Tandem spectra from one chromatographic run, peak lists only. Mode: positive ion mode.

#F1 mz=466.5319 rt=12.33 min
Dominant, >50%: 466.530
Major, 20-50%: 226.947
Minor, 5-20%: 66.969, 90.982, 134.017, 135.006, 162.040, 162.996, 169.099, 184.881, 196.066, 200.193, 214.245, 218.074, 233.023, 257.964, 260.817, 291.940, 296.903, 298.306, 329.098, 364.136, 370.410, 379.096, 415.201, 424.443, 436.196, 464.508

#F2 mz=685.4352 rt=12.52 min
Dominant, >50%: 685.433
Minor, 5-20%: 158.965, 206.895, 216.923, 218.919, 226.950, 344.858, 382.856, 496.261, 552.328, 553.341, 560.495, 607.396, 608.393, 664.464, 665.459
Trace, <5%: 90.973, 176.076, 184.074, 233.025, 268.895, 299.048, 302.015, 380.828, 482.996, 485.249, 495.276, 504.673

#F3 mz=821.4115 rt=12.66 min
Dominant, >50%: 685.434, 686.438
Major, 20-50%: 687.438
Minor, 5-20%: 110.077, 110.133, 155.131, 156.098, 156.117, 158.126, 158.151, 158.184, 160.088, 161.104, 162.103, 163.096, 163.125, 164.115, 216.927, 232.917, 294.940, 414.849, 423.866, 508.413, 558.671, 586.935, 685.564, 704.456, 727.461

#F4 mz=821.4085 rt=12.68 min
Dominant, >50%: 685.435
Major, 20-50%: 184.071, 686.439, 687.438
Minor, 5-20%: 153.097, 154.097, 155.128, 156.115, 156.135, 157.140, 158.090, 162.101, 163.098, 166.097, 178.120, 189.016, 226.949, 351.226, 383.023, 412.868, 428.994, 473.074, 518.735, 551.314, 552.327, 647.861, 683.993, 685.511

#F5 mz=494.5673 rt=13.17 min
Dominant, >50%: 226.948, 492.553, 494.565
Major, 20-50%: 158.965, 184.889, 216.916, 242.847, 363.166
Minor, 5-20%: 90.980, 107.964, 135.005, 147.011, 172.840, 184.072, 200.993, 214.979, 224.867, 242.269, 242.291, 243.288, 290.943, 297.833, 301.815, 306.096, 320.853, 358.155, 432.274, 491.942

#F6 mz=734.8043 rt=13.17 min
Dominant, >50%: 184.073, 226.953
Major, 20-50%: 216.924
Minor, 5-20%: 87.047, 124.092, 133.985, 158.973, 172.997, 190.021, 206.890, 218.920, 227.956, 260.940, 273.200, 317.964, 362.946, 363.136, 400.831, 402.829, 413.022, 457.106, 471.071, 496.844, 568.825, 593.461, 603.196, 647.867, 731.387

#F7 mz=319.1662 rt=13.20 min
Dominant, >50%: 319.164
Major, 20-50%: 213.113, 236.105, 237.109, 238.103, 278.143
Minor, 5-20%: 107.057, 110.081, 132.068, 136.087, 184.887, 185.916, 205.137, 211.241, 215.049, 217.115, 229.086, 241.048, 251.130, 259.259, 261.110, 261.916, 262.118, 264.144, 280.133, 303.141, 305.167, 317.156

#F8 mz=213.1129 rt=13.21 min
Dominant, >50%: 173.092, 213.115
Major, 20-50%: 131.062, 132.067, 172.087
Minor, 5-20%: 104.048, 108.067, 109.058, 119.059, 128.060, 130.072, 133.075, 144.084, 145.073, 145.090, 146.079, 157.058, 157.078, 158.081, 160.067, 169.076, 173.119, 174.100, 187.102, 196.097, 200.095, 201.049, 205.080

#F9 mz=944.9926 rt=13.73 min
Dominant, >50%: 313.108, 808.577, 944.998
Major, 20-50%: 82.951, 107.968, 136.064, 207.029, 217.132, 385.091, 472.736, 496.590, 580.345, 655.731, 676.939, 696.631, 700.714, 738.736, 756.713, 762.647, 767.061, 776.527, 786.486, 811.457, 814.699, 823.467, 834.571, 837.790, 892.561

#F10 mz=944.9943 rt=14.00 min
Dominant, >50%: 666.799, 710.680, 789.595, 820.623, 839.546, 922.029, 942.006, 944.989
Major, 20-50%: 120.009, 162.019, 267.128, 447.263, 494.126, 557.900, 618.716, 654.063, 669.507, 683.701, 711.576, 732.606, 798.631, 809.132, 829.548, 831.416, 860.096, 889.434, 889.908, 894.796

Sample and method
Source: Homo sapiens
MS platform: maXis
Preparation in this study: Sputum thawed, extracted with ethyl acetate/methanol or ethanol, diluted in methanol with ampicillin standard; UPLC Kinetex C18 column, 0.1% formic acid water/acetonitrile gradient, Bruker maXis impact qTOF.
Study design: Cross-sectional and some longitudinal sputum samples from adult patients were profiled by untargeted LC-MS/MS to relate sputum metabolome to disease severity and microbiome. Samples were extracted with ethyl acetate/methanol and with ethanol.
Material: sputum
Method: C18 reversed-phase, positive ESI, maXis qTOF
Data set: Cross Sectional CF Sputum Samples
Keywords: cystic fibrosis, sputum
